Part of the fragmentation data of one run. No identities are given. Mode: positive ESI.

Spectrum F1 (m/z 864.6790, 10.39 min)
+++ (above 40% of base peak): m/z 779.5266 639.4963

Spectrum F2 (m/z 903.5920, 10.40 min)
+++ (above 40% of base peak): m/z 886.5574 885.5482 661.3004 625.2663 591.2609 576.2697 575.2650
++ (10-40%): m/z 887.5532 869.5599 662.3036 627.2507 626.2663 593.2629 592.2596

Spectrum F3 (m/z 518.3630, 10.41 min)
+++ (above 40% of base peak): m/z 73.9430

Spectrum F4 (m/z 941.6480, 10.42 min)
+++ (above 40% of base peak): m/z 941.6168
+ (below 10%): m/z 941.7135 941.4941

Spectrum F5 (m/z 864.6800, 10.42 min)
+++ (above 40% of base peak): m/z 864.6526
+ (below 10%): m/z 864.4940 863.6580 863.6108 863.5651 863.5103 863.4709

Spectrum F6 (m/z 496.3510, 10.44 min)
+++ (above 40% of base peak): m/z 371.1626

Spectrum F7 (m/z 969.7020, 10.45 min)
+++ (above 40% of base peak): m/z 969.6679
+ (below 10%): m/z 969.7596 969.5800

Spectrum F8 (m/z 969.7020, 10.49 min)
+++ (above 40% of base peak): m/z 884.6158 883.6170

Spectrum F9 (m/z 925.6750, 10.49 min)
+++ (above 40% of base peak): m/z 925.6422
+ (below 10%): m/z 925.7311 925.5443

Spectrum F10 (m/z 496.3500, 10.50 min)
+++ (above 40% of base peak): m/z 455.3175 371.1615
++ (10-40%): m/z 458.3390 457.3379 457.2935 457.2225 373.1683 372.1588 129.0564 85.1013

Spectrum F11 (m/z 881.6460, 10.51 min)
+++ (above 40% of base peak): m/z 881.6168
+ (below 10%): m/z 881.7073 881.5157 880.6235

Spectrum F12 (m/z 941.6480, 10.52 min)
+++ (above 40% of base peak): m/z 941.6160
+ (below 10%): m/z 941.7076 941.5308

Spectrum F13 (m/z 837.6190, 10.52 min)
+++ (above 40% of base peak): m/z 613.4779

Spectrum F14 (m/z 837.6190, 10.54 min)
+++ (above 40% of base peak): m/z 613.4810

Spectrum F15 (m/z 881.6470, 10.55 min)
+++ (above 40% of base peak): m/z 795.5687

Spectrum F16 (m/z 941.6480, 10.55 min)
+++ (above 40% of base peak): m/z 941.6165
+ (below 10%): m/z 941.7087 941.5203

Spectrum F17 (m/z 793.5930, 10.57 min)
+++ (above 40% of base peak): m/z 793.5642
+ (below 10%): m/z 793.6495 793.4827

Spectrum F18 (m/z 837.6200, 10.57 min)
+++ (above 40% of base peak): m/z 613.4830
++ (10-40%): m/z 614.4857

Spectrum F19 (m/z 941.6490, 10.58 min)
+++ (above 40% of base peak): m/z 941.6165
+ (below 10%): m/z 941.7092 941.5244

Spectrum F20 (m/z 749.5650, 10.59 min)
+++ (above 40% of base peak): m/z 749.5384
+ (below 10%): m/z 749.6194 749.4674

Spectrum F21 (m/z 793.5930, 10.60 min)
+++ (above 40% of base peak): m/z 793.5637
+ (below 10%): m/z 793.6459 792.5926 792.5289

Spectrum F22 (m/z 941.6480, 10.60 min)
+++ (above 40% of base peak): m/z 941.6163
+ (below 10%): m/z 941.7104 941.5204

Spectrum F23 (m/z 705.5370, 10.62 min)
+++ (above 40% of base peak): m/z 705.5124
+ (below 10%): m/z 705.5922 705.4394 705.1327

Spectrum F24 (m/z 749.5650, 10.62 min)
+++ (above 40% of base peak): m/z 669.4598

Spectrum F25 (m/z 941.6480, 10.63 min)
+++ (above 40% of base peak): m/z 941.6163
+ (below 10%): m/z 941.7082 941.5285

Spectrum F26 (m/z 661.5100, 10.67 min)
+++ (above 40% of base peak): m/z 607.3923 551.3275
++ (10-40%): m/z 608.3935 552.3312 495.2661

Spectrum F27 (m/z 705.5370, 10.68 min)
+++ (above 40% of base peak): m/z 664.4605 663.4540 608.3951 607.3915 551.3264
++ (10-40%): m/z 579.3607 552.3339

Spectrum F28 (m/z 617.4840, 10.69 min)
+++ (above 40% of base peak): m/z 617.4601
+ (below 10%): m/z 617.5696 617.5329 617.3860 617.3300 616.5613

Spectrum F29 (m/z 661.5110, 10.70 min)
+++ (above 40% of base peak): m/z 607.3913 551.3300
++ (10-40%): m/z 608.3926 552.3319 495.2652
+ (below 10%): m/z 609.3970 496.2703

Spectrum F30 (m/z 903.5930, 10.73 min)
+++ (above 40% of base peak): m/z 661.3017 591.2607 576.2676 575.2654
++ (10-40%): m/z 887.5545 886.5558 885.5508 870.5574 869.5540 662.3036 626.2673 625.2648 593.2685 592.2632

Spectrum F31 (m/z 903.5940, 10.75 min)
+++ (above 40% of base peak): m/z 661.3008 625.2631 591.2604 575.2648
++ (10-40%): m/z 887.5600 886.5557 885.5533 870.5580 869.5575 662.3029 626.2668 593.2687 592.2630 576.2675

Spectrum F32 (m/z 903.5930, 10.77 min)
+++ (above 40% of base peak): m/z 661.3006 625.2623 591.2605 576.2677 575.2657
++ (10-40%): m/z 887.5582 886.5563 885.5497 870.5585 869.5584 662.3048 626.2661 593.2690 592.2642

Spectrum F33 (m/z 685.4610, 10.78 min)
+++ (above 40% of base peak): m/z 431.0872 430.0899 429.0892 355.0701 341.0184
++ (10-40%): m/z 432.0870 357.0673 356.0713 343.0159 342.0187 295.1038 281.0506 221.0848
+ (below 10%): m/z 222.0846

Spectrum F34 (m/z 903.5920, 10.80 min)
+++ (above 40% of base peak): m/z 661.3007 625.2612 591.2601 576.2684 575.2642
++ (10-40%): m/z 887.5601 886.5540 885.5527 870.5592 869.5535 662.3051 626.2681 593.2704 592.2625

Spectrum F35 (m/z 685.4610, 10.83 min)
+++ (above 40% of base peak): m/z 431.0871 430.0899 429.0891 355.0698
++ (10-40%): m/z 432.0867 357.0683 356.0712 343.0142 342.0172 341.0189 281.0502 222.0858 221.0843
+ (below 10%): m/z 207.0328

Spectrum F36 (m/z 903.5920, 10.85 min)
+++ (above 40% of base peak): m/z 661.3020 625.2637 576.2679 575.2638
++ (10-40%): m/z 887.5584 886.5546 885.5544 871.5626 870.5552 869.5553 662.3036 626.2690 592.2606 591.2594

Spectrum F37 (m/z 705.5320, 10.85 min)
+++ (above 40% of base peak): m/z 664.4562 663.4477 607.3921 579.3619 551.3254
++ (10-40%): m/z 690.7067 665.4514 609.3911 608.4137 608.3859 580.3615 553.3325 552.3324 495.2681

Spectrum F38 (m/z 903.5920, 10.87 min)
+++ (above 40% of base peak): m/z 661.3013 625.2639 575.2654
++ (10-40%): m/z 887.5563 886.5560 885.5499 870.5634 869.5592 662.3055 627.2779 626.2661 592.2633 591.2584 576.2686

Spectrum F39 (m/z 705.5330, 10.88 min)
+++ (above 40% of base peak): m/z 664.4553 663.4524 608.3947 607.3949 579.3584 551.3276
++ (10-40%): m/z 607.3693 580.3580 552.3300 495.2697 453.2213

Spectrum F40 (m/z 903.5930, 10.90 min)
+++ (above 40% of base peak): m/z 885.5514 661.3021 625.2663 576.2687 575.2651
++ (10-40%): m/z 887.5577 886.5581 870.5587 869.5575 662.3068 627.2791 626.2659 592.2606 591.2613

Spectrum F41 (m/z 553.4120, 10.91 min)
+++ (above 40% of base peak): m/z 313.1813
++ (10-40%): m/z 314.1844
+ (below 10%): m/z 315.1778 263.1987

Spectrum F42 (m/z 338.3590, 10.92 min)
+++ (above 40% of base peak): m/z 256.2643
++ (10-40%): m/z 257.2668

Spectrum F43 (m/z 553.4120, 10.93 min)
+++ (above 40% of base peak): m/z 313.1814
++ (10-40%): m/z 314.1847
+ (below 10%): m/z 315.1808 263.1986

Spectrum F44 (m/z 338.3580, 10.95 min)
+++ (above 40% of base peak): m/z 256.2640
++ (10-40%): m/z 257.2672

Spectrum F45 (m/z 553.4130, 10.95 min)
+++ (above 40% of base peak): m/z 313.1816
++ (10-40%): m/z 314.1851
+ (below 10%): m/z 315.1793 263.1989

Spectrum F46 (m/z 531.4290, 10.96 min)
+++ (above 40% of base peak): m/z 345.2097 105.0013
++ (10-40%): m/z 291.1991 273.1896 123.0118 111.1176 97.1021 85.1016 71.0861
+ (below 10%): m/z 346.2127 169.1964 106.9976 83.0861 73.0289

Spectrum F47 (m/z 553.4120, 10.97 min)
+++ (above 40% of base peak): m/z 313.1812
++ (10-40%): m/z 314.1841
+ (below 10%): m/z 315.1795 263.1978

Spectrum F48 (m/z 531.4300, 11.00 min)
+++ (above 40% of base peak): m/z 345.2095 105.0014
++ (10-40%): m/z 346.2126 291.1992 273.1886 123.0118 111.1177 97.1017 85.1016 73.0286 71.0859
+ (below 10%): m/z 169.1958 106.9973 83.0858

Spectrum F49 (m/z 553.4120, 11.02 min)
+++ (above 40% of base peak): m/z 313.1811
++ (10-40%): m/z 314.1843
+ (below 10%): m/z 315.1795 263.1985

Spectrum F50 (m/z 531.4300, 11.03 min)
+++ (above 40% of base peak): m/z 345.2101 105.0013
++ (10-40%): m/z 291.1987 273.1886 123.0118 111.1172 97.1016 85.1016 71.0857
+ (below 10%): m/z 346.2133 169.1957 106.9980 83.0855 73.0288

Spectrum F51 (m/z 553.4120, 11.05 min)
+++ (above 40% of base peak): m/z 313.1812
++ (10-40%): m/z 314.1843
+ (below 10%): m/z 315.1796 263.1991

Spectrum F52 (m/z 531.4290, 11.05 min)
+++ (above 40% of base peak): m/z 345.2101 105.0014
++ (10-40%): m/z 291.1993 273.1891 123.0119 111.1174 97.1017 85.1017 73.0288 71.0858
+ (below 10%): m/z 346.2124 169.1959 106.9976 83.0863

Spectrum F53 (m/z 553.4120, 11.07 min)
+++ (above 40% of base peak): m/z 313.1811
++ (10-40%): m/z 314.1843
+ (below 10%): m/z 315.1797 263.1985

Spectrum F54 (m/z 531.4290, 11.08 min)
+++ (above 40% of base peak): m/z 345.2097 105.0013
++ (10-40%): m/z 291.1993 273.1884 123.0116 111.1176 97.1019 85.1018 71.0859
+ (below 10%): m/z 346.2127 169.1957 106.9975 83.0859 73.0286

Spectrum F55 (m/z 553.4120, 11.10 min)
+++ (above 40% of base peak): m/z 313.1812
++ (10-40%): m/z 314.1845
+ (below 10%): m/z 315.1791 263.1982

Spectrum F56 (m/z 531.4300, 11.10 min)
+++ (above 40% of base peak): m/z 345.2096 105.0012
++ (10-40%): m/z 346.2126 291.1984 273.1881 123.0119 111.1174 97.1020 85.1014 71.0863
+ (below 10%): m/z 169.1961 106.9966 73.0286 57.0698

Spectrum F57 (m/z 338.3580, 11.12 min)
+++ (above 40% of base peak): m/z 321.3153 303.3048 97.1014
++ (10-40%): m/z 322.3188 256.2639 149.1328 135.1177 121.1017 114.0917 111.1170 109.1018 95.0860 83.0860 69.0698

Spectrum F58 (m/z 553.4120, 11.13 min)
+++ (above 40% of base peak): m/z 313.1806
++ (10-40%): m/z 314.1834
+ (below 10%): m/z 315.1788 263.1971

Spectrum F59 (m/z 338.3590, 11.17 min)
+++ (above 40% of base peak): m/z 321.3155 303.3048 97.1016 83.0862
++ (10-40%): m/z 322.3188 256.2638 163.1487 149.1330 135.1175 128.1078 114.0923 111.1176 109.1018 95.0863

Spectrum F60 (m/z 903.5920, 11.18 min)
+++ (above 40% of base peak): m/z 886.5545 885.5499 661.3015 625.2649 576.2711 575.2644
++ (10-40%): m/z 887.5602 871.5505 870.5587 869.5508 662.3049 626.2662 624.2546
+ (below 10%): m/z 593.2728

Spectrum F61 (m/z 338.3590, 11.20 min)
+++ (above 40% of base peak): m/z 321.3151 303.3055 256.2638 97.1018
++ (10-40%): m/z 322.3180 304.3076 149.1332 135.1177 128.1078 114.0924 111.1174 109.1014 95.0862 83.0860

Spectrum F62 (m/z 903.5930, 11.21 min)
+++ (above 40% of base peak): m/z 886.5535 885.5485 661.3010 625.2652 575.2650
++ (10-40%): m/z 887.5589 870.5527 869.5537 662.3049 626.2688 624.2554 607.2511 591.2599 576.2709

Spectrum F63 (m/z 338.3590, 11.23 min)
+++ (above 40% of base peak): m/z 321.3159 303.3042 256.2637
++ (10-40%): m/z 322.3184 304.3072 149.1336 135.1175 114.0929 111.1176 109.1017 97.1019 95.0860 83.0861 81.0706

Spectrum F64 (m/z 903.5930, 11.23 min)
+++ (above 40% of base peak): m/z 886.5558 885.5505 661.3005 625.2654 576.2676 575.2657
++ (10-40%): m/z 887.5557 871.5489 869.5533 662.3019 626.2676 624.2516 607.2531 593.2654

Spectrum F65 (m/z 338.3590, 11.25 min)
+++ (above 40% of base peak): m/z 321.3139 303.3036 256.2631 97.1023 83.0858
++ (10-40%): m/z 322.3184 304.3078 149.1325 135.1179 123.1166 114.0923 111.1169 95.0869 69.0700

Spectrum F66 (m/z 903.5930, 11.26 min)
+++ (above 40% of base peak): m/z 886.5555 885.5522 661.3022 626.2692 625.2651 576.2697 575.2639
++ (10-40%): m/z 887.5565 870.5585 869.5560 662.3043 624.2551 607.2531 591.2591

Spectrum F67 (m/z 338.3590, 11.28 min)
+++ (above 40% of base peak): m/z 321.3156 303.3043 256.2644 135.1172 97.1017 83.0860
++ (10-40%): m/z 322.3181 304.3074 128.1076 114.0924 111.1176 109.1018 95.0860 81.0700

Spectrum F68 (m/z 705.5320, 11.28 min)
+++ (above 40% of base peak): m/z 580.3669 579.3612
++ (10-40%): m/z 664.4465 663.4522 607.3922 551.3250 453.2170
+ (below 10%): m/z 608.3929 283.2630 279.2273

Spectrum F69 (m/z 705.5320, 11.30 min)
+++ (above 40% of base peak): m/z 579.3563
++ (10-40%): m/z 690.7239 663.4655 608.4040 607.3939 580.3621 453.2159 279.2307

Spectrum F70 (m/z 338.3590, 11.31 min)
+++ (above 40% of base peak): m/z 321.3152 303.3032 256.2633 97.1010 83.0860
++ (10-40%): m/z 322.3194 298.3128 257.2666 149.1324 135.1179 128.1081 114.0925 111.1167 95.0857

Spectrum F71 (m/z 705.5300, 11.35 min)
+++ (above 40% of base peak): m/z 580.3634 579.3603
++ (10-40%): m/z 690.7067 663.4482 647.4260 609.3727 607.3932 581.3617 551.3272 453.2180
+ (below 10%): m/z 664.4560 648.4230 283.2635

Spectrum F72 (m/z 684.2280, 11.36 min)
+++ (above 40% of base peak): m/z 430.0899 429.0893 355.0703
++ (10-40%): m/z 431.0866 357.0687 356.0718 342.0187 341.0177 281.0510 221.0845
+ (below 10%): m/z 432.0877 343.0156 295.1040 207.0323

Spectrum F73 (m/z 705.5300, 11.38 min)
+++ (above 40% of base peak): m/z 580.3627 579.3600
++ (10-40%): m/z 663.4547 608.3955 607.3953 599.4311 581.3620 453.2201 297.2452
+ (below 10%): m/z 647.4237 283.2608

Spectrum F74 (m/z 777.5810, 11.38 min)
+++ (above 40% of base peak): m/z 521.3107

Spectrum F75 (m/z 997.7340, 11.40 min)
+++ (above 40% of base peak): m/z 997.7005
+ (below 10%): m/z 997.7947 996.6795

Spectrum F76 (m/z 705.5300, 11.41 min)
+++ (above 40% of base peak): m/z 580.3625 579.3591
++ (10-40%): m/z 690.7089 608.3965 607.3909 552.3299 453.2212
+ (below 10%): m/z 581.3649 551.3367 532.3615

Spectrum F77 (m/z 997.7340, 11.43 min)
+++ (above 40% of base peak): m/z 997.7001
+ (below 10%): m/z 997.7942 997.6008

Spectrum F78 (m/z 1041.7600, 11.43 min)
+++ (above 40% of base peak): m/z 1041.7268
+ (below 10%): m/z 1041.8239 1041.6283

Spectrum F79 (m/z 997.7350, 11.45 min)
+++ (above 40% of base peak): m/z 997.7018
+ (below 10%): m/z 997.8007 997.6011

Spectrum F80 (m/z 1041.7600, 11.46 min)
+++ (above 40% of base peak): m/z 955.6744

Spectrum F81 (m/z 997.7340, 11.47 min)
+++ (above 40% of base peak): m/z 997.7004
+ (below 10%): m/z 997.8005 997.6013

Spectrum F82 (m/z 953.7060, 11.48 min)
+++ (above 40% of base peak): m/z 953.6738
+ (below 10%): m/z 953.7723 953.5746

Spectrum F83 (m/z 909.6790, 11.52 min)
+++ (above 40% of base peak): m/z 909.6472
+ (below 10%): m/z 910.0547 909.7448 909.5432

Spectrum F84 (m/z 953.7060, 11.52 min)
+++ (above 40% of base peak): m/z 953.6733
+ (below 10%): m/z 953.7665 953.5837 953.5041

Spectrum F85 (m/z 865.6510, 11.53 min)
+++ (above 40% of base peak): m/z 865.6223
+ (below 10%): m/z 865.7159 865.5227

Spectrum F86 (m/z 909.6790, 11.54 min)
+++ (above 40% of base peak): m/z 909.6479
+ (below 10%): m/z 909.7430 909.5430

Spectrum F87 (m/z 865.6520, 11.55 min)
+++ (above 40% of base peak): m/z 865.6221
+ (below 10%): m/z 866.0210 865.7167 865.5218

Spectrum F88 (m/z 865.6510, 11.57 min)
+++ (above 40% of base peak): m/z 865.6215
+ (below 10%): m/z 865.7108 865.5054 864.4947

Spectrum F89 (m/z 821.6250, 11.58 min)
+++ (above 40% of base peak): m/z 821.5959
+ (below 10%): m/z 821.6773 821.4765 821.4252

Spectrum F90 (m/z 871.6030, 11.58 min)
+++ (above 40% of base peak): m/z 853.4423 833.4751 831.4619 593.2706
++ (10-40%): m/z 855.4825 854.4420 834.4759 635.2044 613.2363 613.2136 595.2089 594.2823 592.2601 577.2396

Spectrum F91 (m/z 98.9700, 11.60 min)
+++ (above 40% of base peak): m/z 96.5371 88.8152 79.0165 66.8297 65.1394 64.7261
++ (10-40%): m/z 92.3188

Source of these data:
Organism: Camellia sinensis
Study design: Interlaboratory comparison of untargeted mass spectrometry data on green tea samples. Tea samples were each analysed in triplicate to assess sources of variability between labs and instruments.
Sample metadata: material: green tea
Title: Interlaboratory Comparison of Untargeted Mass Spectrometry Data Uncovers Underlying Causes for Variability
